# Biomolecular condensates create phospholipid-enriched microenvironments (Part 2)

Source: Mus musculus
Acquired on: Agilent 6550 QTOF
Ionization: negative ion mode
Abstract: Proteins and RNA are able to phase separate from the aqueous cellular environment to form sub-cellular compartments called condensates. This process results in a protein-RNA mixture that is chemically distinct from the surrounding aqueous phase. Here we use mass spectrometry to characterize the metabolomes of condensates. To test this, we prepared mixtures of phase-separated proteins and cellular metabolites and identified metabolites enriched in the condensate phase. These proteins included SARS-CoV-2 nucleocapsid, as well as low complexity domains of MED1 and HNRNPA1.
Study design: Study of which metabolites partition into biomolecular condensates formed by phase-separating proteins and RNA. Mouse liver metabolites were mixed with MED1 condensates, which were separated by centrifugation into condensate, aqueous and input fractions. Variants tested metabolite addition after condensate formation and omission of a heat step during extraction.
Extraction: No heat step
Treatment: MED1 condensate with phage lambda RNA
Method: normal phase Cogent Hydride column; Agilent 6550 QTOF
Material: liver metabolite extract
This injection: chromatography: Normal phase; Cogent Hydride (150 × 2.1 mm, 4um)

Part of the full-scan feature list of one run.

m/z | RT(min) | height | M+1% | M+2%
323.005 | 0.76 | 1.9e4 | - | -
463.010 | 0.76 | 1.9e4 | - | -
375.007 | 0.76 | 1.9e4 | - | -
481.013 | 0.76 | 1.9e4 | - | -
437.008 | 0.76 | 1.9e4 | - | -
387.006 | 0.76 | 1.9e4 | - | -
471.009 | 0.76 | 1.9e4 | - | -
365.007 | 0.76 | 1.8e4 | - | -
507.014 | 0.76 | 1.8e4 | - | -
477.008 | 0.76 | 1.8e4 | - | -
461.014 | 0.76 | 1.8e4 | - | -
170.008 | 0.76 | 1.8e4 | - | -
495.015 | 0.76 | 1.8e4 | - | -
535.012 | 0.76 | 1.8e4 | - | -
407.011 | 0.76 | 1.7e4 | - | -
199.134 | 0.76 | 1.7e4 | - | -
583.017 | 0.76 | 1.7e4 | - | -
539.017 | 0.76 | 1.7e4 | - | -
370.009 | 0.76 | 1.7e4 | - | -
290.004 | 0.76 | 1.6e4 | - | -
529.013 | 0.76 | 1.6e4 | - | -
394.013 | 0.76 | 1.6e4 | - | -
553.014 | 0.76 | 1.6e4 | - | -
343.053 | 0.76 | 1.5e4 | - | -
272.002 | 0.76 | 1.5e4 | - | -
424.011 | 0.76 | 1.5e4 | - | -
216.992 | 0.76 | 1.5e4 | - | -
218.078 | 0.78 | 4.2e4 | - | -
490.802 | 0.78 | 3.8e4 | - | -
408.998 | 0.78 | 3.5e4 | - | -
257.925 | 0.78 | 3.5e4 | - | -
351.048 | 0.78 | 3.4e4 | - | -
474.842 | 0.78 | 3.2e4 | - | -
276.932 | 0.78 | 3.0e4 | - | -
129.092 | 0.78 | 3.0e4 | - | -
369.005 | 0.78 | 3.0e4 | - | -
238.979 | 0.78 | 2.8e4 | - | -
508.047 | 0.78 | 2.8e4 | - | -
339.327 | 0.78 | 2.6e4 | - | -
363.003 | 0.78 | 2.5e4 | - | -
367.358 | 0.78 | 2.4e4 | - | -
395.389 | 0.78 | 2.3e4 | - | -
435.008 | 0.78 | 2.3e4 | - | -
431.006 | 0.78 | 2.3e4 | - | -
463.187 | 0.78 | 2.2e4 | - | -
399.009 | 0.78 | 2.2e4 | - | -
549.560 | 0.78 | 2.1e4 | - | -
467.009 | 0.78 | 2.1e4 | - | -
103.004 | 0.78 | 2.0e4 | - | -
381.007 | 0.78 | 2.0e4 | - | -
519.014 | 0.78 | 2.0e4 | - | -
541.007 | 0.78 | 2.0e4 | - | -
535.544 | 0.78 | 2.0e4 | - | -
453.007 | 0.78 | 2.0e4 | - | -
513.015 | 0.78 | 1.9e4 | - | -
260.919 | 0.78 | 1.9e4 | - | -
421.007 | 0.78 | 1.9e4 | - | -
413.009 | 0.78 | 1.9e4 | - | -
511.011 | 0.78 | 1.8e4 | - | -
255.197 | 0.78 | 1.8e4 | - | -
483.013 | 0.78 | 1.8e4 | - | -
429.011 | 0.78 | 1.8e4 | - | -
416.019 | 0.78 | 1.8e4 | - | -
445.009 | 0.78 | 1.7e4 | - | -
581.011 | 0.78 | 1.7e4 | - | -
525.014 | 0.78 | 1.7e4 | - | -
637.021 | 0.78 | 1.7e4 | - | -
545.017 | 0.78 | 1.7e4 | - | -
605.018 | 0.78 | 1.7e4 | - | -
411.011 | 0.78 | 1.7e4 | - | -
516.019 | 0.78 | 1.7e4 | - | -
591.017 | 0.78 | 1.6e4 | - | -
557.019 | 0.78 | 1.6e4 | - | -
550.768 | 0.78 | 1.6e4 | - | -
561.019 | 0.78 | 1.6e4 | - | -
443.011 | 0.78 | 1.6e4 | - | -
368.008 | 0.78 | 1.6e4 | - | -
627.021 | 0.78 | 1.5e4 | - | -
597.018 | 0.78 | 1.5e4 | - | -
623.018 | 0.78 | 1.5e4 | - | -
381.373 | 0.80 | 2.9e4 | - | -
503.007 | 0.80 | 2.9e4 | - | -
268.996 | 0.80 | 2.8e4 | - | -
146.988 | 0.80 | 2.8e4 | - | -
385.003 | 0.80 | 2.6e4 | - | -
204.991 | 0.80 | 2.6e4 | - | -
409.405 | 0.80 | 2.6e4 | - | -
493.499 | 0.80 | 2.5e4 | - | -
521.529 | 0.80 | 2.4e4 | - | -
357.005 | 0.80 | 2.3e4 | - | -
465.467 | 0.80 | 2.2e4 | - | -
216.854 | 0.80 | 2.2e4 | - | -
403.006 | 0.80 | 2.2e4 | - | -
302.008 | 0.80 | 2.2e4 | - | -
275.000 | 0.80 | 2.1e4 | - | -
451.010 | 0.80 | 2.1e4 | - | -
236.106 | 0.80 | 2.1e4 | - | -
296.888 | 0.80 | 2.1e4 | - | -
350.914 | 0.80 | 2.0e4 | - | -
159.940 | 0.80 | 2.0e4 | - | -
